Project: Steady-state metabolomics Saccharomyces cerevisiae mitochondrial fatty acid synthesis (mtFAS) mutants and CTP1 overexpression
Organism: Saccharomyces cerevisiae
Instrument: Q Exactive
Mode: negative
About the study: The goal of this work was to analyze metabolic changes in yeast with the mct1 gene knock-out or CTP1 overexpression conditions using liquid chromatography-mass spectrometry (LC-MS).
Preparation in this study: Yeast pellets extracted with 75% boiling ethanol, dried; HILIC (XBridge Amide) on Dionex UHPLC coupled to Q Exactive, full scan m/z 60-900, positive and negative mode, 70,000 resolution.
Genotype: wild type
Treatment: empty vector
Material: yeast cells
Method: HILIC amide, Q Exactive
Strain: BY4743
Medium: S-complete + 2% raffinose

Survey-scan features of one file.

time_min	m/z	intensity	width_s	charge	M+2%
4.93	121.056	2.2e6	4	-	-
4.93	91.034	1.9e6	6	-	-
4.93	101.000	1.5e6	5	-	-
4.93	82.030	5.3e6	3	-	-
4.93	110.036	4.4e6	6	-	-
4.93	77.014	2.0e6	6	-	-
4.96	82.030	4.1e6	2	-	-
4.97	539.319	3.9e6	7	-	-
4.97	128.036	1.7e6	6	-	-
4.97	580.362	2.1e6	11	-	-
4.97	566.347	1.5e6	7	1	-
4.98	106.045	3.8e6	3	-	-
4.98	121.028	2.7e6	1	-	-
5.00	82.041	5.2e6	3	-	-
5.00	82.030	5.1e6	3	-	-
5.00	81.046	3.3e6	20	-	-
5.00	91.034	1.6e6	4	-	-
5.01	141.021	3.1e6	2	-	-
5.01	124.016	1.7e6	2	-	-
5.02	82.041	4.2e6	1	-	-
5.02	134.042	2.2e6	9	-	-
5.03	141.021	4.6e6	1	-	-
5.03	131.041	3.7e6	6	-	-
5.03	134.041	1.8e6	7	-	-
5.03	106.046	1.8e6	1	-	-
5.03	114.010	1.6e6	2	-	-
5.04	627.365	6.7e6	10	1	-
5.04	563.347	2.0e6	4	-	-
5.05	136.892	4.9e6	2	-	-
5.06	134.042	2.5e6	4	-	-
5.07	82.030	5.5e6	5	-	-
5.07	106.037	4.8e6	3	-	-
5.07	205.073	4.4e6	10	-	-
5.07	148.063	2.8e6	18	-	-
5.07	121.056	2.1e6	2	-	-
5.07	147.040	1.4e6	2	-	-
5.07	279.111	1.9e6	3	-	-
5.08	81.046	2.4e6	1	-	-
5.08	106.005	1.4e6	2	-	-
5.08	134.042	3.7e6	2	-	-
5.09	134.895	9.9e6	1	-	-
5.09	170.024	4.1e6	2	-	-
5.09	82.041	5.2e6	7	-	-
5.09	91.034	2.0e6	9	-	-
5.12	120.021	9.0e6	3	-	-
5.12	147.032	7.9e6	6	-	-
5.12	143.037	6.9e6	6	-	-
5.12	170.047	5.8e6	5	-	-
5.12	124.016	2.6e6	3	-	-
5.12	133.016	2.6e6	3	-	-
5.12	145.016	2.4e6	3	-	-
5.12	102.010	2.4e6	3	-	-
5.12	130.029	1.8e6	3	-	-
5.12	156.032	1.7e6	3	-	-
5.12	103.018	1.6e6	3	-	-
5.13	106.045	6.3e6	1	-	-
5.13	235.074	2.1e6	5	-	-
5.13	214.093	1.7e6	8	-	-
5.13	103.031	1.5e6	3	-	-
5.14	155.037	7.9e6	3	-	-
5.14	158.047	7.1e6	9	-	-
5.14	119.025	7.1e6	8	-	-
5.14	182.047	6.4e6	7	-	-
5.14	82.030	6.0e6	7	-	-
5.14	117.021	4.8e6	6	-	-
5.14	99.020	4.0e6	1	-	-
5.14	164.047	4.0e6	9	-	-
5.14	132.021	3.5e6	7	-	-
5.14	81.046	3.2e6	5	-	-
5.14	84.029	2.7e6	2	-	-
5.14	146.047	2.7e6	9	-	-
5.14	144.044	2.7e6	5	-	-
5.14	144.021	2.7e6	5	-	-
5.14	97.005	2.4e6	2	-	-
5.14	162.031	2.4e6	7	-	-
5.14	197.058	2.3e6	3	-	-
5.14	106.046	2.3e6	3	-	-
5.14	77.014	2.0e6	8	-	-
5.14	173.066	1.7e6	8	-	-
5.14	92.014	1.4e6	2	-	-
5.15	159.032	6.4e6	7	-	-
5.15	141.021	3.4e6	2	-	-
5.15	238.085	3.1e6	4	-	-
5.15	167.037	1.7e6	3	-	-
5.15	262.085	1.5e6	3	-	-
5.15	171.032	2.1e6	7	-	-
5.16	136.892	6.9e6	2	-	-
5.16	170.024	3.9e6	2	-	-
5.16	172.021	1.6e6	2	-	-
5.17	281.036	2.6e6	2	-	-
5.17	390.171	2.0e6	2	-	-
5.18	255.233	1.4e6	4	-	-
5.18	135.045	8.8e6	6	-	-
5.18	190.055	7.9e6	6	-	-
5.18	130.046	1.5e6	1	-	-
5.19	106.045	4.7e6	2	-	-
5.19	81.046	2.7e6	1	-	-
5.22	133.041	4.8e6	9	-	-
5.22	82.041	4.6e6	6	-	-
5.22	97.005	2.4e6	1	-	-
5.22	92.029	1.9e6	4	-	-
5.22	110.025	1.6e6	5	-	-
5.23	279.039	9.1e6	1	-	-
5.23	136.892	6.4e6	2	-	-
5.23	170.024	4.4e6	1	-	-
5.23	165.020	2.4e6	2	-	-
5.23	123.032	1.5e6	6	-	-
5.24	130.046	2.8e6	6	-	-
5.24	253.217	3.0e6	3	1	-
5.25	121.028	3.2e6	6	-	-
5.25	118.005	2.3e6	5	-	-
5.25	82.041	4.4e6	2	-	-
5.26	110.025	2.1e6	25	-	-
5.27	106.045	5.7e6	2	-	-
5.27	131.041	3.7e6	3	-	-
5.27	132.061	1.5e6	2	-	-
5.28	234.957	6.2e6	2	-	-
5.28	281.036	5.5e6	1	-	-
5.28	136.892	4.2e6	2	-	-
5.28	390.171	3.7e6	2	-	-
5.29	82.030	4.7e6	3	-	-
5.30	281.036	4.3e6	2	-	-
5.30	137.987	2.2e6	4	-	-
5.30	135.971	1.8e6	3	-	-
5.31	107.026	8.9e6	4	-	-
5.31	136.052	7.9e6	1	-	-
5.31	81.046	2.9e6	7	-	-
5.31	576.343	2.3e6	1	1	-
5.31	82.041	5.8e6	3	-	-
5.31	82.030	5.5e6	1	-	-
5.31	106.045	3.7e6	1	-	-
5.31	121.056	1.7e6	6	-	-
5.32	452.267	2.2e6	5	-	-
5.32	136.892	7.3e6	1	-	-
5.32	234.957	4.2e6	1	-	-
5.32	121.030	2.0e6	2	-	-
5.32	135.971	1.6e6	1	-	-
5.32	112.986	1.4e6	4	-	-
5.33	131.041	2.6e6	2	-	-
5.34	82.030	3.3e6	2	-	-
5.34	121.028	2.9e6	2	-	-
5.35	234.957	5.9e6	1	-	-
5.35	165.020	4.0e6	1	-	-
5.35	106.045	5.4e6	2	-	-
5.35	82.030	5.2e6	1	-	-
5.35	107.038	4.0e6	1	-	-
5.35	106.046	2.0e6	2	-	-
5.35	135.057	1.6e6	2	-	-
5.36	135.026	2.1e6	3	-	-
5.36	309.026	3.7e6	3	-	-
5.36	590.277	1.5e6	4	1	-
5.39	82.030	4.4e6	2	-	-
5.39	106.045	3.2e6	4	-	-
5.39	135.057	1.8e6	2	-	-
5.39	121.028	2.5e6	1	-	-
5.39	145.016	1.6e6	3	-	-
5.41	150.068	6.0e6	19	-	-
5.41	82.041	4.3e6	2	-	-
5.41	201.042	1.4e6	2	-	-
5.41	132.061	2.2e6	4	-	-
5.42	82.030	4.3e6	2	-	-
5.43	107.025	8.9e6	4	-	-
5.43	108.040	2.6e6	3	-	-
5.43	91.034	1.4e6	5	-	-
5.44	82.041	4.0e6	2	-	-
5.44	141.021	3.7e6	1	-	-
5.44	118.005	2.5e6	1	-	-
5.44	103.018	1.6e6	2	-	-
5.45	234.957	9.9e6	1	-	-
5.45	281.036	5.8e6	1	-	-
5.45	293.052	5.6e6	1	-	-
5.45	309.026	3.6e6	3	-	-
5.45	135.026	2.3e6	2	-	-
5.46	479.297	5.9e6	13	-	-
5.46	82.041	4.1e6	1	-	-
5.46	134.024	2.3e6	6	-	-
5.46	97.005	2.8e6	2	-	-
5.47	82.030	5.1e6	4	-	-
5.47	265.148	2.3e6	13	-	-
5.47	151.026	2.0e6	19	-	-
5.48	81.046	2.6e6	10	-	-
5.48	121.028	4.1e6	2	-	-
5.48	120.061	1.6e6	3	-	-
5.50	244.066	2.5e6	8	-	-
5.50	116.929	1.1e7	21	-	-
5.50	136.892	7.6e6	2	-	-
5.50	165.019	4.0e6	2	-	-
5.50	135.971	2.2e6	1	-	-
5.52	82.030	4.2e6	4	-	-
5.52	121.030	2.0e6	2	-	-
5.53	92.029	4.7e6	22	-	-
5.53	136.039	1.9e6	3	-	-
5.53	379.101	1.5e6	3	-	-
5.54	280.095	1.7e6	14	-	-
5.54	160.027	1.5e6	2	-	-
5.55	176.058	1.8e6	8	-	-
5.55	155.037	6.9e6	3	-	-
5.55	159.032	6.7e6	3	-	-
5.55	143.037	6.7e6	6	-	-
5.55	170.047	5.8e6	3	1	-
